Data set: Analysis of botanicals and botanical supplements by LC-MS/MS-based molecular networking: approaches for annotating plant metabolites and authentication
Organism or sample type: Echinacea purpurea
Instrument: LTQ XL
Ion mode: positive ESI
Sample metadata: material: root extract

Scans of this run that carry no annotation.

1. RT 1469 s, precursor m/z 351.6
236.9 (12%)
241.0 (10%)
257.3 (9%)
259.3 (9%)
263.2 (10%)
266.8 (9%)
268.3 (8%)
277.2 (11%)
278.2 (13%)
290.2 (13%)
291.2 (27%)
293.1 (38%)
301.2 (32%)
305.2 (14%)
306.5 (9%)
307.4 (14%)
310.2 (8%)
315.0 (100%)
316.8 (14%)
323.5 (36%)
333.2 (79%)
351.3 (9%)

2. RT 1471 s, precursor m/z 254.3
81.0 (37%)
82.9 (23%)
94.9 (64%)
96.0 (63%)
96.9 (47%)
120.9 (34%)
138.8 (23%)
142.0 (32%)
156.0 (48%)
161.1 (46%)
162.3 (40%)
163.0 (87%)
169.3 (32%)
170.1 (41%)
179.2 (24%)
180.1 (29%)
181.1 (96%)
184.1 (57%)
197.2 (98%)
198.2 (100%)
236.0 (28%)
254.3 (32%)

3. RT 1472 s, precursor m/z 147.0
90.9 (8%)
105.0 (34%)
105.7 (100%)
119.0 (43%)
128.8 (4%)
147.0 (17%)

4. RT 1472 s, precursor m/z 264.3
79.0 (10%)
80.8 (36%)
88.0 (18%)
92.9 (15%)
94.8 (100%)
106.9 (25%)
108.9 (62%)
120.9 (12%)
131.0 (16%)
133.0 (11%)
135.0 (26%)
149.0 (40%)
151.0 (29%)
156.0 (11%)
159.1 (15%)
163.0 (12%)
173.0 (12%)
177.0 (52%)
181.1 (23%)
191.0 (44%)
194.1 (17%)
246.2 (11%)

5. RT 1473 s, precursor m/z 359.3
173.9 (15%)
182.9 (15%)
231.7 (23%)
247.2 (21%)
257.2 (17%)
264.8 (14%)
265.6 (20%)
281.2 (19%)
283.3 (15%)
285.2 (31%)
298.2 (100%)
301.3 (19%)
313.3 (23%)
314.9 (15%)
322.3 (94%)
323.9 (37%)
331.0 (59%)
332.3 (14%)
341.2 (90%)
344.4 (26%)
349.5 (14%)
359.2 (93%)

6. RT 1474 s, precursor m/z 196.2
66.9 (9%)
80.8 (46%)
82.9 (18%)
83.9 (8%)
95.0 (100%)
96.9 (21%)
97.9 (12%)
104.9 (15%)
109.0 (36%)
119.0 (19%)
121.0 (15%)
123.0 (10%)
126.0 (18%)
127.9 (11%)
133.0 (11%)
136.9 (27%)
139.9 (14%)
151.1 (46%)
154.0 (9%)
161.1 (36%)
178.1 (26%)
179.0 (38%)

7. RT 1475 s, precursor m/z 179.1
68.9 (4%)
78.9 (6%)
82.6 (4%)
94.7 (20%)
96.9 (4%)
104.8 (4%)
106.9 (12%)
108.9 (13%)
119.2 (9%)
121.0 (11%)
122.9 (9%)
133.1 (7%)
137.0 (100%)
137.9 (4%)
150.9 (5%)
161.1 (53%)
179.0 (4%)

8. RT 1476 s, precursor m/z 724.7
392.4 (6%)
403.3 (8%)
456.3 (4%)
458.2 (8%)
467.4 (5%)
481.1 (6%)
507.3 (5%)
543.6 (7%)
545.5 (5%)
547.4 (12%)
557.4 (15%)
558.4 (3%)
583.5 (26%)
597.4 (100%)
598.6 (4%)
606.5 (7%)
609.5 (3%)
623.5 (7%)
646.5 (9%)
651.5 (3%)
706.4 (3%)
724.6 (5%)

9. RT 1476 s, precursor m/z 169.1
81.0 (3%)
90.9 (7%)
106.9 (6%)
108.9 (84%)
110.8 (4%)
111.8 (6%)
113.0 (5%)
122.9 (38%)
126.9 (16%)
133.0 (100%)
141.0 (21%)
151.0 (60%)
152.0 (5%)
169.1 (19%)

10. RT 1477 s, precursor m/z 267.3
93.0 (4%)
109.0 (16%)
113.1 (6%)
119.0 (17%)
121.0 (23%)
130.8 (4%)
133.0 (36%)
147.2 (9%)
151.3 (5%)
156.8 (4%)
168.9 (37%)
171.0 (5%)
191.2 (5%)
195.1 (9%)
197.2 (14%)
207.2 (9%)
209.2 (37%)
219.2 (5%)
231.2 (100%)
249.2 (71%)
251.0 (17%)
252.2 (4%)

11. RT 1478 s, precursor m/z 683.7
243.0 (3%)
257.4 (3%)
271.2 (3%)
315.1 (3%)
331.3 (4%)
391.4 (4%)
419.3 (5%)
420.4 (6%)
435.3 (6%)
439.5 (3%)
463.3 (5%)
477.3 (3%)
484.6 (3%)
557.4 (15%)
558.4 (13%)
597.4 (53%)
598.4 (14%)
611.6 (4%)
623.5 (3%)
625.3 (6%)
665.3 (4%)
683.5 (100%)

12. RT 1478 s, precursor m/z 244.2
90.8 (14%)
104.9 (8%)
114.8 (6%)
116.9 (62%)
127.9 (6%)
128.9 (12%)
129.9 (8%)
131.0 (24%)
132.0 (5%)
132.9 (4%)
142.9 (27%)
145.0 (100%)
145.9 (8%)
147.9 (5%)
156.9 (6%)
160.0 (7%)
161.0 (5%)
171.0 (34%)
174.0 (18%)
188.0 (54%)
202.1 (7%)
216.2 (18%)

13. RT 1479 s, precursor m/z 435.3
189.0 (5%)
221.2 (5%)
235.1 (7%)
243.3 (4%)
269.4 (6%)
275.0 (5%)
289.1 (5%)
305.1 (5%)
309.2 (8%)
317.2 (5%)
319.2 (7%)
333.3 (14%)
347.2 (8%)
349.3 (6%)
361.3 (9%)
375.3 (62%)
377.3 (45%)
391.3 (16%)
399.4 (14%)
407.3 (7%)
417.4 (100%)
435.4 (13%)

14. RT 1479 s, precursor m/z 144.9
103.8 (100%)
104.9 (3%)
116.9 (39%)
129.9 (7%)
144.9 (25%)

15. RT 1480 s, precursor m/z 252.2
78.9 (20%)
80.9 (25%)
82.8 (17%)
90.9 (12%)
92.9 (17%)
94.8 (68%)
96.9 (29%)
104.9 (17%)
106.9 (18%)
108.9 (19%)
118.9 (30%)
122.9 (11%)
133.0 (13%)
137.0 (15%)
154.0 (16%)
161.1 (35%)
168.0 (12%)
179.0 (58%)
182.2 (10%)
196.0 (100%)
210.2 (9%)
252.3 (18%)

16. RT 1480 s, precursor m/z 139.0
81.0 (8%)
93.0 (8%)
94.9 (20%)
96.8 (44%)
98.0 (61%)
110.8 (16%)
121.0 (100%)
122.1 (5%)
139.0 (48%)

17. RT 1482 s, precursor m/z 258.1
90.9 (6%)
104.9 (5%)
115.0 (5%)
116.9 (43%)
127.8 (5%)
128.9 (4%)
130.0 (8%)
130.9 (4%)
143.0 (28%)
144.9 (100%)
153.0 (4%)
159.0 (4%)
160.0 (6%)
161.0 (3%)
170.1 (4%)
171.0 (30%)
185.0 (4%)
187.2 (5%)
188.0 (50%)
200.2 (5%)
202.1 (8%)
230.1 (19%)

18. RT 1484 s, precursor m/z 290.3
90.9 (24%)
92.9 (41%)
94.9 (36%)
105.0 (17%)
106.9 (43%)
108.9 (13%)
118.9 (28%)
121.0 (92%)
133.0 (35%)
135.0 (100%)
141.9 (18%)
147.0 (34%)
156.1 (54%)
161.0 (43%)
175.0 (57%)
177.1 (81%)
180.0 (58%)
181.1 (46%)
185.1 (22%)
203.0 (47%)
208.1 (73%)
220.2 (22%)

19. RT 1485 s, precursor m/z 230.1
90.9 (35%)
102.9 (4%)
105.0 (5%)
114.9 (7%)
115.9 (11%)
128.0 (4%)
128.9 (65%)
130.9 (100%)
132.0 (21%)
133.0 (6%)
145.0 (5%)
146.0 (26%)
147.1 (4%)
156.0 (14%)
157.0 (32%)
159.0 (6%)
160.0 (4%)
173.2 (11%)
174.1 (66%)
188.1 (18%)
202.1 (19%)
212.1 (6%)

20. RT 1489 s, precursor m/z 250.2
78.9 (9%)
80.9 (13%)
92.9 (15%)
94.9 (35%)
106.7 (11%)
109.0 (27%)
120.9 (11%)
131.1 (7%)
133.1 (6%)
135.0 (15%)
149.0 (19%)
150.8 (14%)
152.1 (14%)
159.1 (9%)
166.0 (9%)
167.1 (100%)
177.0 (33%)
189.5 (6%)
194.1 (14%)
207.2 (6%)
221.4 (8%)
232.2 (30%)

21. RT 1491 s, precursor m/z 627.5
197.2 (10%)
221.1 (15%)
235.4 (9%)
293.3 (8%)
307.7 (19%)
329.2 (8%)
347.2 (20%)
360.5 (9%)
379.5 (8%)
388.3 (8%)
393.3 (12%)
409.3 (8%)
411.4 (14%)
419.3 (12%)
427.3 (11%)
480.4 (10%)
491.3 (8%)
493.3 (9%)
536.6 (22%)
553.3 (31%)
554.3 (24%)
609.5 (100%)

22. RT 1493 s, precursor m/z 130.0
56.8 (9%)
72.0 (1%)
73.9 (41%)
88.9 (14%)
112.0 (2%)
130.0 (100%)

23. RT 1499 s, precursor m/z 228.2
74.0 (14%)
84.8 (7%)
87.9 (66%)
99.8 (5%)
101.9 (100%)
111.0 (12%)
115.9 (40%)
129.1 (7%)
129.9 (18%)
135.1 (7%)
144.1 (18%)
155.0 (6%)
158.1 (9%)
170.0 (7%)
170.9 (6%)
172.1 (12%)
185.4 (5%)
186.1 (12%)
187.0 (8%)
192.2 (13%)
210.1 (21%)
228.2 (32%)

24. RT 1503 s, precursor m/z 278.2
80.8 (8%)
92.9 (8%)
94.9 (27%)
107.0 (12%)
109.0 (29%)
120.9 (19%)
123.0 (13%)
131.0 (10%)
145.1 (10%)
152.1 (13%)
163.1 (15%)
166.3 (10%)
167.1 (100%)
168.0 (11%)
177.1 (13%)
187.1 (19%)
201.1 (7%)
205.2 (41%)
222.2 (20%)
236.1 (22%)
260.1 (18%)
263.2 (8%)

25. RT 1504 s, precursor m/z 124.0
80.8 (3%)
81.9 (7%)
82.7 (95%)
95.8 (7%)
96.9 (3%)
105.8 (12%)
106.9 (7%)
124.0 (100%)

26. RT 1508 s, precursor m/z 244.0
90.9 (11%)
105.0 (9%)
116.9 (69%)
128.0 (9%)
128.9 (12%)
130.0 (7%)
131.0 (19%)
143.1 (41%)
145.0 (100%)
146.0 (11%)
148.0 (7%)
153.1 (5%)
157.0 (7%)
160.0 (9%)
170.0 (4%)
171.0 (42%)
173.0 (6%)
174.0 (17%)
187.9 (52%)
202.1 (8%)
216.1 (19%)
226.2 (6%)

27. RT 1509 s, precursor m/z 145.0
90.9 (4%)
103.8 (100%)
104.8 (7%)
117.0 (66%)
129.8 (7%)
144.9 (41%)

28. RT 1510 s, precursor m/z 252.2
78.9 (14%)
80.9 (13%)
82.9 (17%)
90.9 (14%)
92.9 (13%)
94.8 (71%)
96.9 (49%)
104.9 (16%)
108.9 (23%)
119.0 (24%)
121.0 (23%)
133.0 (29%)
137.1 (28%)
150.9 (19%)
154.0 (23%)
161.0 (49%)
168.1 (22%)
179.1 (47%)
182.1 (19%)
196.1 (100%)
210.1 (22%)
234.1 (18%)

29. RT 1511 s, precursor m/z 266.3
80.9 (13%)
82.9 (8%)
87.9 (29%)
90.9 (15%)
92.9 (13%)
94.8 (52%)
97.0 (23%)
105.0 (14%)
107.0 (15%)
109.0 (10%)
119.0 (21%)
121.0 (13%)
123.0 (9%)
133.0 (13%)
137.0 (17%)
161.1 (24%)
170.2 (14%)
179.1 (27%)
196.1 (100%)
210.2 (12%)
224.1 (9%)
248.1 (11%)

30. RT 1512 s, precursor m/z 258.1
90.8 (5%)
105.0 (6%)
116.9 (49%)
128.0 (3%)
129.0 (6%)
129.9 (6%)
131.0 (6%)
143.0 (35%)
144.9 (100%)
146.0 (4%)
153.0 (3%)
159.1 (5%)
160.0 (7%)
161.0 (6%)
170.2 (8%)
171.0 (26%)
173.0 (4%)
187.3 (5%)
188.1 (50%)
200.1 (5%)
202.0 (14%)
230.1 (16%)

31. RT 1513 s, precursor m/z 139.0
80.8 (4%)
82.9 (4%)
92.9 (6%)
94.9 (8%)
95.8 (4%)
96.9 (25%)
97.8 (100%)
109.9 (3%)
110.9 (16%)
121.0 (51%)
138.8 (26%)

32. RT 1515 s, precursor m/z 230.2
90.8 (35%)
102.8 (4%)
104.9 (8%)
115.0 (5%)
115.9 (11%)
127.9 (7%)
128.9 (60%)
130.9 (100%)
131.9 (26%)
133.0 (7%)
146.0 (34%)
147.0 (6%)
156.0 (9%)
157.1 (27%)
158.0 (6%)
160.0 (4%)
172.1 (3%)
173.0 (4%)
174.0 (75%)
188.1 (15%)
202.2 (12%)
212.1 (4%)

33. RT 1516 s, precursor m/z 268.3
78.9 (16%)
84.0 (17%)
87.9 (27%)
94.9 (19%)
96.1 (43%)
96.9 (21%)
98.0 (17%)
110.0 (25%)
121.0 (13%)
153.3 (15%)
163.0 (24%)
170.0 (19%)
180.0 (18%)
181.1 (33%)
184.0 (27%)
197.0 (56%)
198.2 (100%)
212.1 (17%)
226.2 (27%)
228.1 (20%)
250.3 (21%)
268.4 (20%)

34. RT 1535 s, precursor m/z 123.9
80.9 (15%)
81.7 (8%)
82.9 (92%)
95.9 (4%)
97.0 (6%)
105.9 (6%)
124.0 (100%)

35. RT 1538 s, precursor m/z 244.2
90.9 (10%)
104.9 (10%)
116.8 (60%)
128.0 (8%)
128.9 (10%)
129.9 (10%)
130.9 (19%)
132.0 (8%)
139.9 (4%)
143.0 (36%)
145.0 (100%)
146.0 (7%)
147.9 (6%)
160.0 (8%)
161.1 (4%)
170.1 (5%)
170.9 (45%)
173.3 (4%)
174.0 (17%)
188.0 (47%)
202.1 (6%)
216.2 (13%)

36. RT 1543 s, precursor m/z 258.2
90.9 (7%)
105.0 (9%)
114.7 (5%)
117.0 (49%)
127.9 (7%)
128.9 (7%)
129.9 (4%)
143.0 (35%)
145.0 (100%)
159.0 (7%)
160.0 (5%)
161.0 (5%)
170.2 (9%)
170.9 (27%)
173.2 (5%)
185.1 (7%)
188.1 (69%)
199.9 (11%)
202.1 (12%)
216.1 (5%)
230.2 (21%)
239.9 (7%)

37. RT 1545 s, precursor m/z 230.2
90.9 (49%)
114.8 (7%)
116.0 (15%)
117.9 (4%)
128.8 (62%)
130.9 (100%)
132.0 (21%)
133.0 (9%)
146.0 (38%)
146.9 (4%)
156.0 (6%)
156.9 (17%)
158.0 (4%)
159.1 (5%)
160.0 (4%)
170.0 (5%)
173.1 (10%)
174.0 (62%)
175.1 (4%)
188.1 (17%)
202.1 (16%)
230.1 (3%)

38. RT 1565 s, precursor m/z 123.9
81.0 (7%)
81.9 (3%)
82.9 (96%)
95.9 (5%)
96.9 (10%)
107.0 (10%)
123.9 (100%)

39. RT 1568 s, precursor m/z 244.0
90.9 (13%)
104.9 (12%)
115.0 (4%)
116.9 (65%)
127.8 (9%)
128.9 (19%)
130.1 (13%)
131.0 (21%)
142.9 (37%)
145.0 (100%)
146.0 (7%)
147.0 (5%)
148.0 (9%)
157.1 (5%)
160.1 (7%)
161.0 (7%)
170.0 (5%)
171.0 (50%)
174.0 (11%)
188.0 (56%)
202.2 (8%)
216.1 (20%)

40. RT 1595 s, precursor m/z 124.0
81.9 (6%)
82.8 (85%)
96.1 (3%)
96.9 (10%)
106.8 (16%)
108.8 (4%)
123.8 (100%)

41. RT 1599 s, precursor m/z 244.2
90.9 (11%)
104.9 (6%)
116.9 (49%)
127.9 (5%)
128.9 (17%)
129.9 (7%)
131.1 (18%)
142.9 (26%)
145.0 (100%)
146.0 (7%)
147.0 (8%)
148.0 (6%)
156.5 (4%)
160.1 (5%)
161.0 (4%)
170.1 (4%)
171.0 (38%)
174.0 (15%)
188.0 (49%)
202.1 (6%)
216.2 (14%)
226.2 (6%)

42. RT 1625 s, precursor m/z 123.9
80.8 (6%)
81.9 (15%)
82.9 (100%)
97.0 (5%)
124.0 (88%)

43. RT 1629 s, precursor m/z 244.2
90.9 (12%)
104.9 (8%)
116.9 (63%)
127.8 (7%)
128.8 (16%)
129.9 (11%)
131.0 (12%)
143.0 (33%)
144.9 (100%)
146.0 (12%)
148.1 (7%)
153.0 (5%)
155.9 (5%)
160.0 (7%)
161.0 (6%)
170.1 (8%)
170.9 (37%)
173.0 (6%)
174.0 (16%)
188.0 (47%)
202.1 (4%)
216.1 (13%)

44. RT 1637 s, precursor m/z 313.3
95.0 (30%)
96.9 (16%)
98.9 (5%)
102.9 (3%)
108.9 (35%)
111.0 (6%)
123.0 (21%)
137.0 (16%)
138.9 (4%)
145.0 (4%)
151.1 (9%)
165.0 (5%)
177.0 (4%)
181.2 (6%)
184.8 (4%)
221.3 (12%)
237.5 (6%)
238.6 (5%)
239.3 (10%)
254.2 (3%)
257.2 (100%)
295.3 (5%)

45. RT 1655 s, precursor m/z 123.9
80.9 (5%)
81.9 (16%)
82.9 (100%)
96.8 (6%)
123.9 (86%)

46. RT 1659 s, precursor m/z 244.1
90.9 (16%)
105.0 (9%)
116.9 (79%)
127.9 (8%)
129.1 (17%)
130.0 (6%)
131.0 (23%)
132.0 (6%)
142.8 (39%)
145.0 (100%)
145.9 (9%)
148.0 (5%)
156.9 (5%)
159.9 (9%)
161.0 (8%)
170.1 (8%)
171.0 (44%)
173.3 (6%)
174.1 (21%)
188.1 (53%)
216.1 (16%)
229.2 (5%)

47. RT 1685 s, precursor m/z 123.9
80.9 (9%)
81.8 (15%)
82.9 (92%)
95.2 (10%)
96.0 (19%)
97.1 (4%)
124.0 (100%)

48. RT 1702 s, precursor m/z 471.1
172.0 (100%)
190.1 (9%)
267.9 (86%)
283.9 (3%)
286.0 (7%)
297.2 (4%)
317.3 (6%)
319.2 (9%)
325.3 (4%)
395.3 (13%)

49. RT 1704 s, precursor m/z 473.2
172.0 (100%)
172.8 (4%)
173.9 (6%)
189.9 (4%)
192.0 (10%)
268.0 (16%)
270.0 (91%)
287.9 (11%)
321.3 (6%)
397.2 (8%)
417.6 (4%)
431.6 (3%)

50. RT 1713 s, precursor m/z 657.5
243.2 (1%)
331.2 (2%)
375.3 (14%)
376.3 (4%)
377.2 (1%)
447.3 (2%)
461.4 (1%)
503.4 (2%)
657.6 (100%)

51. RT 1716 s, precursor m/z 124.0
81.0 (9%)
82.2 (16%)
82.9 (91%)
95.0 (3%)
95.7 (5%)
97.1 (8%)
106.9 (8%)
108.9 (3%)
124.0 (100%)

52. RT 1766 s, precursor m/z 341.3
97.0 (7%)
108.9 (40%)
111.0 (24%)
122.9 (20%)
125.1 (7%)
137.0 (16%)
139.2 (6%)
151.0 (7%)
165.0 (10%)
186.9 (8%)
195.1 (7%)
201.0 (10%)
204.4 (7%)
215.0 (9%)
229.0 (9%)
257.3 (10%)
265.3 (11%)
267.1 (13%)
285.3 (100%)
314.3 (9%)
323.2 (27%)
325.2 (10%)

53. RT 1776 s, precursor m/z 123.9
57.9 (3%)
80.8 (9%)
81.9 (7%)
82.9 (100%)
94.8 (4%)
96.0 (5%)
107.0 (6%)
109.0 (11%)
123.9 (94%)

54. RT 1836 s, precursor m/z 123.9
80.7 (3%)
82.2 (11%)
82.9 (78%)
95.9 (5%)
97.0 (12%)
107.1 (4%)
124.0 (100%)

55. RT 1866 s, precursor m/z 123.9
82.2 (16%)
82.9 (100%)
106.8 (3%)
109.0 (3%)
124.0 (94%)

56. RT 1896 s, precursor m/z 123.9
81.9 (11%)
82.8 (93%)
95.9 (8%)
106.9 (4%)
124.0 (100%)

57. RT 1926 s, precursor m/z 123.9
82.2 (18%)
82.9 (77%)
105.9 (8%)
106.9 (3%)
124.0 (100%)

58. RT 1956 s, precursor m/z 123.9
67.9 (3%)
80.9 (3%)
82.2 (13%)
82.9 (80%)
95.8 (8%)
97.0 (8%)
124.0 (100%)

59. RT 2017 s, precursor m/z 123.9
67.0 (3%)
80.9 (4%)
82.0 (11%)
82.9 (86%)
95.0 (4%)
96.9 (8%)
105.7 (3%)
107.0 (6%)
124.0 (100%)

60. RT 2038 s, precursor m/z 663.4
495.3 (13%)
551.3 (62%)
607.3 (100%)
647.5 (5%)
648.6 (9%)
